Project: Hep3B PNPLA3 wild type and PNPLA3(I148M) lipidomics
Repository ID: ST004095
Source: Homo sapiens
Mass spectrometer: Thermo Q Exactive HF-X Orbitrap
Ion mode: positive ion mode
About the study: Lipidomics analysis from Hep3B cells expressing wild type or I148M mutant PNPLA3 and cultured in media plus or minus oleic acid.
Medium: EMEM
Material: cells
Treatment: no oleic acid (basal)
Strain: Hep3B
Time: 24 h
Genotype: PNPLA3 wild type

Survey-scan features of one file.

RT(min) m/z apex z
22.25 257.2263 1.3e6 -
22.25 259.2419 1.0e6 -
22.25 565.5666 8.5e5 1
22.25 273.2575 7.7e5 -
22.25 285.2423 6.9e5 -
22.25 219.2106 6.7e5 -
22.25 1627.5262 5.7e5 1
22.27 1402.3143 2.3e6 1
22.27 619.6016 2.0e6 1
22.27 1401.3121 1.5e6 -
22.27 747.6619 1.1e6 -
22.27 679.6350 8.6e5 1
22.28 892.8688 7.2e6 1
22.28 748.6962 3.4e6 1
22.28 722.6807 1.7e6 -
22.30 1019.8961 4.4e6 1
22.30 1041.9567 3.3e6 1
22.30 1070.9680 2.5e6 1
22.30 1668.5639 1.0e6 1
22.30 1036.9260 8.7e5 1
22.30 927.8332 8.1e5 1
22.30 1693.5761 5.7e5 -
22.31 715.6601 2.4e6 1
22.31 593.5866 1.7e6 1
22.31 1035.8724 1.4e6 1
22.31 214.3584 9.0e5 -
22.31 605.5490 8.1e5 -
22.31 408.3683 7.0e5 -
22.31 998.0807 6.9e5 -
22.31 1066.9643 5.8e5 -
22.33 1044.9522 7.0e6 1
22.33 1009.8557 3.8e6 1
22.33 866.8530 2.8e6 1
22.33 1030.9708 1.9e6 1
22.33 1959.8183 1.4e6 1
22.33 990.0245 1.1e6 -
22.33 578.5220 9.5e5 -
22.33 211.1329 7.9e5 -
22.33 681.5948 6.0e5 -
22.34 1038.9404 2.8e6 1
22.34 1028.9131 7.7e5 -
22.34 645.6289 5.5e5 -
22.36 383.3669 2.3e6 1
22.36 1641.5431 1.5e6 1
22.36 1005.8573 8.6e5 1
22.36 779.6676 5.5e5 -
22.37 1427.3282 2.0e6 1
22.37 391.2836 1.6e6 1
22.37 313.1432 1.4e6 1
22.37 1363.2952 1.4e6 1
22.37 551.5031 1.4e6 1
22.37 661.6132 8.2e5 1
22.37 579.5338 7.3e5 -
22.37 1379.2929 7.1e5 1
22.37 481.4432 5.9e5 -
22.37 716.6305 5.9e5 -
22.39 1306.2390 5.6e6 1
22.39 419.3153 3.6e6 1
22.39 800.7273 2.1e6 1
22.39 243.2107 2.0e6 -
22.39 1980.8381 2.0e6 1
22.39 257.2263 1.8e6 -
22.39 1615.5259 1.7e6 -
22.39 287.2730 1.5e6 1
22.39 338.3416 1.4e6 1
22.39 259.2418 1.3e6 -
22.39 282.2791 1.2e6 -
22.39 215.1793 1.1e6 -
22.39 247.2418 9.6e5 -
22.39 219.2105 9.5e5 -
22.39 233.2261 8.3e5 -
22.39 203.1794 8.3e5 -
22.39 219.6496 8.2e5 -
22.39 1021.9639 7.9e5 1
22.39 229.1949 7.9e5 -
22.39 201.1637 7.9e5 -
22.39 217.1949 7.0e5 -
22.39 737.6961 6.7e5 -
22.39 727.6736 6.6e5 -
22.39 219.7613 6.3e5 -
22.39 219.5383 6.1e5 3
22.39 371.3151 5.7e5 -
22.39 551.4823 5.5e5 -
22.40 745.6565 7.2e6 1
22.40 1328.2183 3.4e6 1
22.40 256.2633 9.6e5 -
22.40 468.3896 7.2e5 -
22.40 1647.5024 7.1e5 -
22.40 290.2689 6.7e5 -
22.42 1012.9245 2.0e6 1
22.42 603.5345 1.3e6 1
22.42 732.5504 8.5e5 -
22.43 689.6438 4.0e6 1
22.43 1616.5299 2.5e6 1
22.43 1620.4832 7.4e5 1
22.45 971.7081 1.4e6 -
22.45 954.2352 1.4e6 -
22.45 1933.8046 1.2e6 1
22.45 972.7245 9.0e5 -
22.46 577.5188 3.9e6 1
22.46 1907.7894 3.6e6 1
22.46 983.8341 3.4e6 -
22.46 1005.9547 1.8e6 1
22.46 704.6304 1.5e6 -
22.46 985.8411 1.2e6 -
22.46 707.6057 1.2e6 -
22.46 214.3614 9.8e5 -
22.46 955.2230 8.9e5 -
22.46 240.7232 6.0e5 -
22.49 1028.9608 3.9e6 1
22.49 1881.7727 1.6e6 1
22.49 906.8855 1.4e6 1
22.49 584.4733 8.6e5 -
22.49 504.0409 8.2e5 -
22.49 1630.5477 5.8e5 1
22.51 992.9211 5.8e6 1
22.51 663.6283 5.1e6 1
22.51 957.8247 3.0e6 1
22.51 551.5034 2.4e6 1
22.51 1855.7579 1.1e6 1
22.51 710.6822 6.3e5 1
22.52 384.3256 1.2e6 -
22.52 760.5839 1.1e6 -
22.54 1004.9504 4.0e6 -
22.54 826.7429 1.5e6 1
22.55 1172.9601 7.4e5 1
22.59 1283.0689 9.3e5 1
22.59 760.6891 7.7e5 -
22.61 998.8923 9.2e5 1
22.63 1058.9688 5.5e5 -
22.64 1007.8998 8.9e5 1
22.66 750.7127 2.4e6 1
22.66 946.9162 1.3e6 1
22.66 703.6544 8.1e5 1
22.66 1483.3914 8.1e5 1
22.66 546.2852 7.4e5 -
22.67 981.8837 2.6e6 1
22.67 1032.9533 1.5e6 1
22.67 997.8557 7.0e5 1
22.69 1263.1876 1.5e6 1
22.69 1047.9283 5.6e5 1
22.70 647.6338 1.9e6 1
22.70 925.8564 8.2e5 1
22.73 955.8672 9.9e5 1
22.75 1212.9904 1.4e6 1
22.76 1436.3126 1.7e6 1
22.76 780.7231 9.2e5 1
22.76 1076.0143 6.1e5 1
22.78 894.8851 3.8e6 1
22.78 729.6591 2.3e6 -
22.78 621.6193 1.7e6 1
22.78 1066.9744 1.0e6 1
22.80 1458.3781 1.3e6 1
22.80 776.7281 9.7e5 1
22.81 750.7126 1.3e6 -
22.81 1457.3762 9.1e5 -
22.86 1072.9839 1.6e6 1
22.86 1037.8880 1.1e6 1
22.87 1021.9131 3.2e6 1
22.87 802.7423 7.0e5 1
22.89 717.6735 1.0e6 1
22.89 1028.9156 7.5e5 -
22.90 1046.9684 5.2e6 1
22.92 1011.8699 2.7e6 1
22.92 1032.9855 1.3e6 1
22.92 577.5188 1.3e6 1
22.92 1963.8509 6.7e5 1
22.95 1379.3287 3.2e6 1
22.95 1384.2829 6.1e5 1
22.95 698.6812 6.1e5 1
22.96 691.6602 1.5e6 1
22.96 934.9159 1.2e6 1
22.96 579.5357 6.1e5 -
22.98 969.8823 6.0e6 1
22.98 1020.9524 3.0e6 1
22.98 1031.9760 1.4e6 -
22.98 986.8543 1.0e6 1
22.98 551.5037 7.5e5 1
22.98 1645.5739 5.9e5 1
23.04 738.7124 6.1e5 -
23.06 978.9416 7.0e5 -
23.07 1030.9739 1.5e6 -
23.12 1071.0052 8.7e5 1
23.14 1004.9585 5.1e6 1
23.18 1331.2507 2.8e6 1
23.18 1241.0219 8.1e5 1
23.20 760.6894 8.7e5 -
23.21 948.9312 1.3e6 1
23.21 778.7451 8.3e5 -
23.23 978.9428 3.9e6 1
23.29 922.9154 8.2e5 1
23.31 1044.9899 3.5e6 1
23.33 760.6756 8.5e5 -
23.33 1516.4446 5.6e5 1
23.35 1492.3722 2.5e6 1
23.35 779.7402 1.4e6 1
23.35 808.7542 1.1e6 1
23.35 1104.0453 1.1e6 1
23.35 1470.3936 9.1e5 1
23.37 757.6848 1.1e6 1
23.38 1513.4387 6.8e5 1
23.40 1281.0524 3.3e6 1
23.41 1023.9293 8.5e5 1
23.41 875.7881 7.6e5 -
23.41 849.7740 7.5e5 -
23.41 778.7444 6.5e5 -
23.49 383.3671 5.8e5 -
23.50 997.9134 9.8e5 1
23.52 1048.9840 6.2e5 1
23.59 1435.3907 9.1e5 1
23.61 369.3517 4.0e6 1
23.67 766.7437 5.6e5 1
23.71 1399.3127 1.5e6 1
23.82 1073.0204 7.5e5 1
23.87 903.8202 2.2e6 -
23.87 874.7863 1.1e6 1
23.87 930.8489 5.9e5 1
23.88 986.8833 5.6e5 -
23.90 1047.0049 9.8e5 1
24.02 1543.4848 6.0e6 1
24.02 780.7590 4.2e6 1
24.04 1548.4370 6.8e5 1
24.05 717.6122 9.3e5 -
24.07 343.1727 5.6e5 -
24.16 271.1516 1.7e6 -
24.16 1020.9885 1.1e6 1
24.16 761.6981 5.7e5 -
24.34 1491.4536 4.0e6 1
24.34 1496.4061 6.5e5 1
24.35 754.7434 1.1e6 1
24.35 874.7855 9.4e5 -
24.53 760.6895 1.1e6 -
24.78 369.3516 8.0e5 1
24.90 234.0972 1.1e6 -
25.01 441.2976 6.1e5 -
25.02 213.0871 1.4e6 -
25.02 217.1047 1.2e6 -
25.04 226.9516 5.5e6 1
25.04 294.9391 1.5e6 -
25.04 362.9264 1.3e6 -
25.04 430.9140 1.1e6 -
25.04 498.9014 6.6e5 -
25.04 215.1253 5.7e5 -
25.05 288.9222 1.4e6 -
25.05 272.9445 8.8e5 -
25.05 242.9256 7.8e5 -
25.05 220.9348 7.6e5 -
25.05 356.9095 6.1e5 -
25.07 230.1240 1.8e6 1
25.07 249.1548 9.6e5 1
25.08 211.0929 6.4e5 1
25.12 265.1324 5.7e5 -
25.15 246.1015 3.1e6 1
25.15 760.5856 3.1e6 1
25.15 732.5541 1.5e6 1
25.15 788.6165 1.2e6 1
25.15 786.6012 8.2e5 1
25.15 734.5690 6.9e5 1
25.15 205.0749 6.2e5 1
25.15 570.4582 6.0e5 -
25.15 758.5702 6.0e5 1
25.18 227.0704 4.6e6 1
25.18 316.0018 7.7e5 1
25.18 285.2174 5.9e5 1
25.25 208.0395 1.9e6 -
